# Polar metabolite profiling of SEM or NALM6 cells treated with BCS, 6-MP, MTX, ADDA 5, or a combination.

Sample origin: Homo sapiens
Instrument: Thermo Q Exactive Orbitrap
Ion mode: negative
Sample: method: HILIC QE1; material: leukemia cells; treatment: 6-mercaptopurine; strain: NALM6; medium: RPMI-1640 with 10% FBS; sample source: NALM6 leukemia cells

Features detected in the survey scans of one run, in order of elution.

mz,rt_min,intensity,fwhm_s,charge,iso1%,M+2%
365.013,6.95,6.5e5,4,-,-,-
290.057,6.95,6.4e5,5,-,-,-
246.062,6.95,6.4e5,4,-,-,-
316.068,6.95,6.3e5,4,-,-,-
291.072,6.95,6.3e5,4,-,-,-
234.062,6.95,6.2e5,4,-,-,-
322.981,6.95,6.2e5,4,-,-,-
185.987,6.95,6.1e5,6,-,-,-
373.947,6.95,6.0e5,4,-,-,-
325.023,6.95,5.4e5,5,-,-,-
271.058,6.95,5.4e5,4,-,-,-
144.030,6.95,5.3e5,13,-,-,-
377.035,6.95,5.2e5,4,-,-,-
333.028,6.95,5.2e5,2,-,-,-
275.041,6.95,5.1e5,4,-,-,-
380.052,6.95,5.0e5,5,-,-,-
293.069,6.95,4.9e5,5,-,-,-
247.027,6.95,4.9e5,5,-,-,-
353.019,6.95,4.7e5,5,-,-,-
346.078,6.95,4.7e5,5,-,-,-
319.079,6.95,4.6e5,4,-,-,-
235.046,6.95,4.5e5,5,-,-,-
410.961,6.95,4.5e5,5,-,-,-
157.123,6.95,4.5e5,6,-,-,-
338.078,6.95,4.3e5,5,-,-,-
259.046,6.95,4.3e5,4,-,-,-
431.094,6.95,4.3e5,5,-,-,-
226.047,6.95,4.3e5,5,-,-,-
276.073,6.95,4.2e5,4,-,-,-
291.009,6.95,4.2e5,4,-,-,-
343.034,6.95,4.2e5,4,-,-,-
376.050,6.95,4.0e5,4,-,-,-
245.030,6.95,4.0e5,4,-,-,-
512.090,6.95,4.0e5,3,-,-,-
303.975,6.95,4.0e5,4,-,-,-
351.012,6.95,3.9e5,5,-,-,-
291.975,6.95,3.9e5,4,-,-,-
274.001,6.95,3.8e5,4,-,-,-
484.095,6.95,3.8e5,6,-,-,-
275.980,6.95,3.8e5,4,-,-,-
347.062,6.95,3.7e5,6,-,-,-
563.949,6.95,3.7e5,5,-,-,-
197.003,6.95,3.7e5,5,-,-,-
239.004,6.95,3.6e5,5,-,-,-
133.014,6.98,6.1e6,6,-,-,-
71.014,6.98,1.5e6,22,-,-,-
80.965,6.98,1.4e6,10,-,-,-
327.057,7.01,3.4e6,4,1,11,-
250.985,7.01,1.9e6,4,-,-,-
281.051,7.01,1.6e6,5,-,-,-
355.052,7.01,1.3e6,4,-,-,-
323.026,7.01,4.8e5,5,-,-,-
174.017,7.06,5.3e5,6,-,-,-
309.047,7.12,2.5e6,5,-,-,-
245.972,7.14,1.4e6,6,-,-,-
351.038,7.17,6.3e6,3,1,13,-
320.063,7.17,6.3e6,3,1,15,-
249.062,7.17,6.0e6,3,1,10,-
317.032,7.17,5.8e6,3,1,11,5
190.036,7.17,5.5e6,5,-,-,-
289.038,7.17,5.4e6,3,1,15,-
337.058,7.17,4.4e6,3,-,-,-
133.014,7.17,4.4e6,8,-,-,-
323.043,7.17,4.3e6,3,1,8,-
313.018,7.17,3.6e6,3,1,12,-
278.057,7.17,3.0e6,3,-,-,-
309.063,7.17,2.8e6,3,-,-,-
348.057,7.17,2.5e6,3,1,17,14
250.984,7.17,2.5e6,3,1,11,10
362.042,7.17,2.3e6,4,-,-,-
138.986,7.17,2.2e6,6,-,-,-
333.028,7.17,2.2e6,3,1,13,-
202.036,7.17,2.2e6,6,-,-,-
111.009,7.17,2.2e6,26,-,-,-
381.049,7.17,2.0e6,3,-,-,-
305.032,7.17,2.0e6,3,-,-,-
364.991,7.17,2.0e6,3,-,-,-
305.016,7.17,2.0e6,3,1,10,-
230.067,7.17,1.8e6,3,-,-,-
331.029,7.17,1.8e6,3,-,-,-
259.985,7.17,1.7e6,3,-,-,-
353.053,7.17,1.6e6,3,-,-,-
431.077,7.17,1.6e6,3,1,23,-
357.058,7.17,1.6e6,3,-,-,-
316.068,7.17,1.5e6,3,-,-,-
350.041,7.17,1.5e6,3,-,-,-
247.046,7.17,1.4e6,3,-,-,-
261.062,7.17,1.4e6,3,-,-,-
322.047,7.17,1.3e6,3,-,-,-
277.057,7.17,1.3e6,3,-,-,-
229.977,7.17,1.2e6,4,-,-,-
255.233,7.17,1.2e6,6,-,-,-
316.036,7.17,1.1e6,3,-,-,-
152.989,7.17,1.1e6,13,-,-,-
229.959,7.17,1.1e6,4,-,-,-
302.052,7.17,1.1e6,3,-,-,-
365.053,7.17,1.1e6,4,-,-,-
273.073,7.17,1.1e6,3,-,-,-
382.965,7.17,1.1e6,4,1,20,-
303.034,7.17,1.0e6,3,-,-,-
288.041,7.17,1.0e6,4,-,-,-
122.025,7.17,1.0e6,5,-,-,-
332.032,7.17,1.0e6,4,-,-,-
276.988,7.17,1.0e6,3,-,-,-
319.048,7.17,1.0e6,4,-,-,-
275.041,7.17,9.9e5,3,-,-,-
231.051,7.17,9.5e5,3,-,-,-
292.068,7.17,9.5e5,4,1,28,-
465.070,7.17,9.4e5,4,-,-,-
323.062,7.17,9.4e5,4,-,-,-
293.052,7.17,9.4e5,3,-,-,-
189.021,7.17,9.3e5,6,-,-,-
136.040,7.17,9.3e5,6,-,-,-
262.057,7.17,8.7e5,3,-,-,-
308.067,7.17,8.5e5,4,-,-,-
275.003,7.17,8.2e5,3,1,21,-
152.035,7.17,8.2e5,6,-,-,-
229.986,7.17,8.1e5,4,-,-,-
426.938,7.17,8.0e5,4,-,-,-
449.106,7.17,7.4e5,4,1,7,-
166.014,7.17,7.4e5,5,-,-,-
349.023,7.17,7.2e5,3,-,-,-
235.046,7.17,7.2e5,4,-,-,-
367.032,7.17,7.0e5,3,-,-,-
375.998,7.17,7.0e5,4,-,-,-
310.998,7.17,7.0e5,4,-,-,-
153.019,7.17,6.8e5,19,-,-,-
274.057,7.17,6.6e5,4,-,-,-
263.041,7.17,6.5e5,3,-,-,-
684.958,7.17,6.3e5,5,1,46,-
380.052,7.17,6.2e5,4,-,-,-
245.030,7.17,5.8e5,4,-,-,-
183.013,7.17,5.7e5,21,-,-,-
355.052,7.17,5.6e5,5,-,-,-
259.046,7.17,5.6e5,4,-,-,-
259.057,7.17,5.6e5,4,-,-,-
283.265,7.17,5.6e5,4,-,-,-
260.993,7.17,5.5e5,5,-,-,-
428.095,7.17,5.5e5,5,-,-,-
311.062,7.17,5.4e5,5,-,-,-
437.074,7.17,5.3e5,4,-,-,-
340.967,7.17,5.3e5,4,-,-,-
466.085,7.17,5.3e5,3,1,47,-
193.008,7.17,5.3e5,5,-,-,-
343.052,7.17,5.1e5,5,-,-,-
248.078,7.17,5.1e5,4,-,-,-
358.040,7.17,5.1e5,3,1,6,-
246.062,7.17,5.0e5,4,-,-,-
318.083,7.17,4.9e5,4,-,-,-
293.176,7.17,4.8e5,4,-,-,-
129.031,7.17,4.7e5,6,-,-,-
378.049,7.17,4.7e5,4,-,-,-
347.062,7.17,4.6e5,4,-,-,-
245.078,7.17,4.6e5,4,-,-,-
267.008,7.17,4.5e5,5,-,-,-
242.176,7.17,4.5e5,4,-,-,-
286.057,7.17,4.3e5,3,-,-,-
232.047,7.17,4.3e5,3,-,-,-
273.977,7.17,4.2e5,4,-,-,-
304.036,7.17,4.2e5,4,-,-,-
241.047,7.17,4.0e5,4,-,-,-
538.011,7.17,3.9e5,5,-,-,-
239.004,7.17,3.8e5,5,-,-,-
277.038,7.17,3.8e5,7,-,-,-
276.073,7.17,3.7e5,4,-,-,-
80.965,7.28,7.9e5,11,-,-,-
144.996,7.28,6.5e5,6,-,-,-
350.975,7.28,6.2e5,3,1,18,-
169.008,7.28,5.0e5,13,-,-,-
322.981,7.28,4.9e5,3,-,-,-
109.041,7.28,4.7e5,11,-,-,-
145.008,7.33,5.9e6,11,-,-,-
142.015,7.33,8.0e5,24,-,-,-
136.040,7.33,5.8e5,11,-,-,-
190.036,7.36,3.5e6,18,-,-,-
305.015,7.36,2.8e6,5,-,-,-
98.967,7.36,2.8e6,14,-,-,-
88.988,7.36,2.0e6,39,-,-,-
85.030,7.36,2.0e6,14,-,-,-
89.025,7.36,1.8e6,18,-,-,-
209.031,7.36,1.8e6,14,-,-,-
307.031,7.36,1.5e6,3,-,-,-
145.002,7.36,1.2e6,11,-,-,-
196.986,7.36,1.0e6,14,-,-,-
343.971,7.36,9.3e5,3,-,-,-
88.040,7.36,7.5e5,14,-,-,-
319.031,7.36,5.9e5,4,-,-,-
168.984,7.36,5.8e5,18,-,-,-
310.050,7.36,5.4e5,3,-,-,-
177.041,7.36,4.4e5,8,-,-,-
130.999,7.36,4.2e5,5,-,-,-
355.052,7.36,4.0e5,8,-,-,-
118.999,7.36,4.0e5,13,-,-,-
140.036,7.36,3.9e5,8,-,-,-
356.040,7.36,3.7e5,5,-,-,-
99.009,7.39,6.1e6,14,-,-,-
71.014,7.39,5.1e6,14,-,-,-
145.061,7.39,2.7e6,14,-,-,-
145.003,7.39,1.9e6,13,-,-,-
202.973,7.39,1.8e6,11,-,-,-
